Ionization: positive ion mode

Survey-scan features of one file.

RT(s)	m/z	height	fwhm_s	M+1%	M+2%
951	633.426	2.3e1	4	-	-
951	413.263	2.2e1	5	-	-
951	615.534	2.2e1	5	-	-
952	590.550	5.9e1	7	-	-
952	576.529	5.9e1	6	-	-
952	563.523	3.8e1	4	-	-
952	607.577	3.4e1	4	-	-
952	487.372	1.8e1	5	-	-
952	548.511	4.8e1	19	-	-
952	579.557	4.6e1	12	-	-
952	644.597	3.9e1	19	-	-
952	686.640	2.9e1	5	-	-
952	639.653	2.8e1	10	-	-
952	484.486	1.7e1	6	-	-
953	144.982	7.8e1	14	-	-
953	594.586	7.1e1	19	-	-
953	674.647	3.7e1	12	-	-
953	672.632	3.5e1	8	-	-
953	659.602	2.9e1	5	-	-
953	675.663	2.1e1	4	-	-
953	506.459	1.9e1	4	-	-
953	632.607	5.3e1	4	-	-
953	624.620	5.3e1	8	-	-
953	614.531	4.2e1	3	-	-
954	618.580	5.9e1	38	-	-
954	648.622	5.1e1	9	-	-
954	527.536	2.0e1	4	-	-
954	566.551	7.5e1	7	-	-
954	606.581	7.0e1	6	-	-
954	610.610	5.4e1	14	-	-
954	689.469	4.5e1	5	-	-
954	520.482	3.9e1	10	-	-
954	676.654	3.7e1	9	-	-
954	682.605	2.0e1	6	-	-
954	112.089	1.7e1	4	-	-
955	576.542	6.2e1	9	-	-
955	140.995	4.6e1	17	-	-
955	621.589	4.5e1	5	-	-
955	688.654	2.9e1	7	-	-
955	146.977	2.9e1	4	-	-
955	651.650	2.6e1	3	-	-
955	524.503	5.2e1	4	-	-
955	548.507	4.9e1	26	-	-
955	600.411	3.7e1	6	-	-
955	495.463	1.9e1	5	-	-
956	552.537	6.7e1	15	-	-
956	540.535	6.1e1	37	-	-
956	563.516	4.3e1	4	-	-
956	482.451	3.3e1	4	-	-
956	597.612	2.8e1	4	-	-
956	615.407	2.0e1	4	-	-
956	101.505	1.8e1	12	-	-
956	102.129	1.7e1	7	-	-
956	608.593	6.4e1	18	-	-
956	578.548	6.0e1	6	-	-
957	937.566	8.2e1	11	-	-
957	605.563	4.1e1	8	-	-
957	635.619	3.7e1	9	-	-
957	617.569	3.5e1	9	-	-
957	103.957	2.2e1	6	-	-
957	587.515	2.0e1	4	-	-
957	511.491	1.8e1	5	-	-
957	552.544	6.2e1	10	-	-
957	550.522	6.1e1	19	-	-
957	737.472	5.9e1	5	-	-
957	616.565	5.0e1	7	-	-
957	602.551	4.5e1	11	-	-
957	581.569	3.9e1	19	-	-
957	520.467	3.1e1	7	-	-
957	385.288	2.8e1	5	-	-
957	628.560	2.7e1	4	-	-
957	704.695	2.4e1	7	-	-
957	680.680	2.2e1	3	-	-
958	564.539	7.2e1	19	-	-
958	620.599	6.2e1	6	-	-
958	568.568	5.5e1	12	-	-
958	650.643	4.8e1	17	-	-
958	647.615	3.9e1	7	-	-
958	532.482	3.1e1	7	-	-
958	932.615	4.6e1	3	-	-
958	652.650	4.0e1	6	-	-
958	939.587	2.5e1	3	-	-
958	643.568	2.4e1	6	-	-
959	578.559	6.7e1	13	-	-
959	646.610	5.0e1	5	-	-
959	664.657	4.6e1	8	-	-
959	113.013	2.5e1	15	-	-
959	677.658	2.4e1	5	-	-
959	506.449	2.3e1	5	-	-
959	716.678	2.3e1	3	-	-
959	538.527	6.4e1	6	-	-
959	562.522	5.8e1	8	-	-
959	536.510	5.3e1	41	-	-
959	574.519	4.2e1	19	-	-
959	603.544	3.5e1	8	-	-
959	773.506	2.9e1	6	-	-
960	591.554	4.3e1	8	-	-
960	508.480	3.5e1	5	-	-
960	534.499	3.4e1	8	-	-
960	629.568	2.8e1	8	-	-
960	559.486	1.7e1	5	-	-
960	470.474	1.6e1	6	-	-
960	937.580	8.2e1	6	-	-
960	623.607	3.8e1	7	-	-
960	539.522	3.1e1	2	-	-
960	522.488	3.1e1	4	-	-
960	357.266	2.6e1	4	-	-
960	521.482	2.5e1	6	-	-
960	145.961	2.2e1	6	-	-
961	554.550	5.7e1	13	-	-
961	658.625	4.3e1	6	-	-
961	688.660	3.3e1	7	-	-
961	597.626	2.5e1	5	-	-
961	684.642	2.5e1	2	-	-
961	694.619	2.2e1	6	-	-
961	284.912	2.0e1	5	-	-
961	613.593	1.9e1	4	-	-
961	618.407	5.4e1	3	-	-
961	593.569	4.6e1	15	-	-
961	660.622	4.5e1	10	-	-
961	610.619	4.3e1	4	-	-
961	526.524	3.7e1	9	-	-
961	223.984	2.4e1	3	-	-
961	528.550	2.0e1	4	-	-
962	609.604	4.9e1	6	-	-
962	644.585	4.3e1	3	-	-
962	317.206	3.4e1	3	-	-
962	512.515	3.3e1	7	-	-
962	563.524	3.1e1	8	-	-
962	496.479	2.9e1	6	-	-
962	628.564	2.7e1	3	-	-
962	429.309	1.7e1	4	-	-
962	608.605	6.3e1	5	-	-
962	615.402	5.5e1	4	-	-
962	646.612	5.1e1	4	-	-
962	634.412	3.1e1	5	-	-
962	560.515	2.9e1	3	-	-
962	535.488	2.9e1	4	-	-
963	250.176	6.8e1	5	-	-
963	633.418	5.5e1	4	-	-
963	616.401	5.2e1	3	-	-
963	588.539	4.9e1	23	-	-
963	524.499	4.8e1	5	-	-
963	228.197	4.8e1	4	-	-
963	664.649	3.8e1	4	-	-
963	652.633	3.5e1	4	-	-
963	666.403	2.8e1	4	-	-
963	181.125	2.7e1	5	-	-
963	467.295	2.1e1	4	-	-
963	671.625	2.0e1	7	-	-
964	435.281	2.9e1	5	-	-
964	103.956	2.5e1	20	-	-
964	634.613	6.5e1	25	-	-
964	439.264	3.8e1	3	-	-
964	136.022	1.9e1	12	-	-
965	310.809	7.1e1	2	-	-
965	633.607	4.1e1	5	-	-
965	678.673	3.6e1	5	-	-
965	663.635	3.0e1	5	-	-
965	186.985	2.3e1	4	-	-
965	630.592	5.5e1	4	-	-
965	624.626	5.1e1	9	-	-
965	664.663	4.2e1	5	-	-
965	704.683	2.8e1	4	-	-
965	643.579	2.2e1	4	-	-
965	223.986	2.2e1	4	-	-
965	694.674	1.9e1	4	-	-
966	606.584	7.8e1	10	-	-
966	143.960	4.7e1	15	-	-
966	200.163	3.8e1	4	-	-
966	652.650	3.7e1	4	-	-
966	523.486	2.3e1	3	-	-
966	183.131	1.6e1	3	-	-
966	568.567	5.8e1	6	-	-
966	222.144	5.8e1	4	-	-
966	901.527	5.2e1	4	-	-
966	529.402	1.7e1	3	-	-
967	618.591	6.7e1	12	-	-
967	632.599	5.8e1	8	-	-
967	648.626	5.2e1	7	-	-
967	637.630	3.5e1	5	-	-
967	494.471	1.8e1	6	-	-
967	590.551	7.1e1	10	-	-
967	562.521	5.1e1	5	-	-
967	631.582	3.3e1	10	-	-
967	686.647	3.3e1	4	-	-
967	589.534	2.9e1	5	-	-
967	640.561	2.2e1	6	-	-
968	622.609	6.7e1	8	-	-
968	610.616	4.9e1	8	-	-
968	811.489	4.1e1	4	-	-
968	577.537	3.6e1	9	-	-
968	602.563	4.4e1	7	-	-
968	595.587	4.2e1	18	-	-
968	522.497	3.8e1	8	-	-
968	676.656	3.6e1	6	-	-
968	661.629	3.4e1	9	-	-
968	586.520	3.3e1	5	-	-
968	651.650	2.8e1	13	-	-
968	532.487	2.2e1	6	-	-
